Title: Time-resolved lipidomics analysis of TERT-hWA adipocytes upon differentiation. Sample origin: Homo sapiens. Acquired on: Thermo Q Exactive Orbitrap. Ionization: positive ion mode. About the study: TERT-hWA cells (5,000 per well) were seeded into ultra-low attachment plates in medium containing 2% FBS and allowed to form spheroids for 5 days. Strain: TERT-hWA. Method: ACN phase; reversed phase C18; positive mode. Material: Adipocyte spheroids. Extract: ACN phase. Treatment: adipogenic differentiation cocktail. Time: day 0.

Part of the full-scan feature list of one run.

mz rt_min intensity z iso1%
548.505 27.07 3.7e6 1 39
327.008 27.07 2.9e6 - -
419.316 27.07 6.0e5 - -
330.009 27.07 2.9e5 - -
369.125 27.12 7.2e5 1 23
275.258 27.16 2.7e5 - -
403.233 27.25 1.8e5 - -
420.320 27.25 1.8e5 - -
269.248 27.29 1.9e5 - -
424.364 27.33 3.5e5 - -
291.253 27.38 2.2e5 - -
319.225 27.38 1.9e5 - -
526.432 27.42 4.4e5 - -
361.222 27.42 4.1e5 1 16
289.274 27.51 2.7e5 - -
279.159 27.56 7.3e6 - -
273.185 27.56 3.5e5 - -
372.320 27.56 1.9e5 - -
313.144 27.60 3.2e6 1 22
272.186 27.60 2.4e5 - -
251.047 27.69 4.3e5 - -
297.243 27.69 3.4e5 1 22
262.913 27.69 2.0e5 - -
492.442 27.69 1.7e5 - -
392.288 27.73 2.3e6 - -
371.316 27.73 7.9e5 - -
438.380 27.73 6.2e5 - -
492.406 27.73 5.4e5 - -
287.222 27.73 4.4e5 - -
478.390 27.73 3.4e5 - -
399.230 27.73 3.2e5 - -
267.196 27.73 3.1e5 - -
328.012 27.78 3.2e5 - -
570.459 27.86 3.3e5 - -
328.082 27.91 2.6e5 - -
255.232 27.91 2.0e5 - -
313.193 27.95 5.8e5 - -
764.575 27.95 2.1e5 - -
280.163 28.04 1.3e6 - -
493.409 28.04 1.9e5 - -
331.002 28.09 9.0e5 - -
259.191 28.09 5.2e5 - -
264.254 28.09 2.5e5 - -
512.417 28.13 3.0e5 - -
331.203 28.13 2.6e5 - -
327.078 28.17 1.2e6 - -
414.313 28.22 1.7e5 - -
378.249 28.26 3.7e5 - -
540.448 28.26 2.4e5 - -
288.956 28.35 4.9e5 - -
271.146 28.35 4.1e5 - -
562.366 28.48 1.9e5 - -
304.249 28.70 7.6e5 - -
294.155 28.70 2.2e5 - -
284.961 28.75 1.5e6 - -
286.959 28.75 1.4e6 - -
277.129 28.75 5.7e5 - -
329.005 28.79 2.8e6 - -
614.485 28.79 2.3e5 - -
279.232 28.79 1.7e5 - -
267.172 29.28 3.8e5 - -
363.172 29.59 2.0e5 - -
330.900 29.63 1.8e5 - -
398.888 29.76 1.7e5 - -
251.186 30.07 6.7e5 - -
308.280 30.12 3.6e5 - -
318.191 30.38 2.2e5 - -
553.460 30.52 7.3e5 - -
556.443 30.52 2.6e5 - -
271.116 30.52 2.1e5 - -
253.180 30.56 1.9e5 - -
269.136 30.74 2.2e5 - -
267.121 31.09 1.9e5 - -
425.215 31.23 2.1e5 - -
600.469 31.23 1.7e5 - -
348.990 31.54 2.5e5 - -
554.463 31.58 3.3e5 - -
251.000 31.58 2.1e5 - -
309.204 31.67 2.5e5 - -
327.142 31.67 2.0e5 - -
415.273 31.67 1.8e5 - -
341.158 31.67 1.8e5 - -
342.869 31.71 2.0e5 - -
335.126 31.76 1.2e6 - -
410.857 31.76 2.7e5 - -
437.876 31.76 1.8e5 - -
281.174 31.80 1.8e5 - -
482.406 31.94 5.5e5 - -
349.060 31.94 1.7e5 - -
301.141 32.12 2.4e6 1 19
315.253 32.12 1.7e5 - -
383.205 32.20 7.4e5 1 22
284.910 32.20 3.4e5 - -
265.217 32.38 1.9e5 - -
478.845 32.42 2.2e5 - -
336.129 32.47 2.6e5 - -
311.929 32.47 2.3e5 - -
311.147 32.47 2.1e5 - -
272.942 32.51 3.9e5 - -
262.051 32.51 1.7e5 - -
420.886 32.56 1.0e6 1 5
352.898 32.56 8.5e5 - -
340.929 32.56 5.4e5 1 15
408.917 32.56 4.3e5 1 17
476.904 32.56 3.7e5 1 19
447.905 32.56 3.5e5 - -
326.379 32.56 3.5e5 - -
379.917 32.56 3.3e5 - -
354.895 32.56 2.7e5 - -
490.870 32.56 2.5e5 - -
350.987 32.56 2.3e5 - -
583.880 32.56 2.2e5 - -
488.873 32.60 8.5e5 - -
273.168 32.60 7.8e5 1 12
556.861 32.60 7.1e5 - -
624.848 32.60 6.0e5 - -
299.111 32.60 5.2e5 1 13
692.836 32.60 4.4e5 - -
255.059 32.60 4.0e5 - -
760.823 32.60 4.0e5 - -
828.810 32.60 3.1e5 - -
731.844 32.60 3.0e5 - -
544.892 32.60 2.9e5 1 26
515.893 32.60 2.8e5 - -
833.825 32.60 2.8e5 - -
799.831 32.60 2.7e5 - -
765.838 32.60 2.6e5 - -
964.784 32.60 2.5e5 - -
697.850 32.60 2.3e5 - -
867.818 32.60 2.3e5 - -
558.858 32.60 2.3e5 - -
896.798 32.60 2.2e5 - -
901.813 32.60 2.2e5 - -
612.879 32.60 2.1e5 - -
663.856 32.60 1.9e5 - -
269.210 32.60 1.9e5 - -
626.845 32.60 1.9e5 - -
680.867 32.60 1.8e5 - -
651.868 32.60 1.7e5 - -
719.854 32.60 1.7e5 - -
362.927 32.65 1.7e7 1 5
430.914 32.65 1.6e7 1 7
498.902 32.65 1.1e7 1 9
294.939 32.65 9.0e6 1 4
566.889 32.65 8.7e6 1 10
634.877 32.65 6.7e6 1 11
702.864 32.65 5.7e6 1 11
770.852 32.65 4.8e6 1 14
838.839 32.65 3.6e6 1 15
906.827 32.65 2.5e6 - -
974.814 32.65 1.9e6 1 19
736.858 32.65 1.5e6 - -
1042.802 32.65 1.4e6 - -
668.871 32.65 1.3e6 - -
804.846 32.65 1.3e6 1 20
872.833 32.65 1.1e6 - -
940.820 32.65 8.9e5 - -
1110.790 32.65 8.9e5 1 28
1008.808 32.65 6.2e5 - -
1178.777 32.65 5.7e5 - -
310.913 32.65 4.6e5 - -
1076.796 32.65 4.5e5 - -
600.883 32.65 4.0e5 - -
324.217 32.65 3.9e5 1 18
805.347 32.65 3.8e5 2 67
839.341 32.65 3.7e5 2 143
941.322 32.65 3.4e5 - -
907.329 32.65 3.1e5 - -
744.845 32.65 3.0e5 - -
873.334 32.65 2.8e5 - -
669.372 32.65 2.7e5 - -
975.316 32.65 2.4e5 2 156
948.808 32.65 1.7e5 - -
1077.297 32.65 1.7e5 - -
710.851 32.65 1.7e5 - -
378.901 32.69 7.6e5 - -
300.896 32.69 7.6e5 - -
446.888 32.69 7.3e5 - -
368.883 32.69 6.9e5 - -
436.871 32.69 5.8e5 - -
504.859 32.69 4.9e5 - -
514.876 32.69 4.8e5 - -
582.863 32.69 4.1e5 - -
572.847 32.69 3.9e5 - -
351.100 32.69 3.2e5 - -
650.851 32.69 3.0e5 - -
640.834 32.69 3.0e5 - -
718.838 32.69 2.5e5 - -
708.821 32.69 2.5e5 - -
778.839 32.69 2.3e5 - -
880.820 32.69 2.3e5 - -
786.826 32.69 2.1e5 - -
776.808 32.69 2.1e5 - -
844.795 32.69 2.1e5 - -
846.827 32.69 1.9e5 - -
812.833 32.69 1.9e5 2 56
807.823 32.69 1.7e5 - -
271.033 32.73 2.2e5 - -
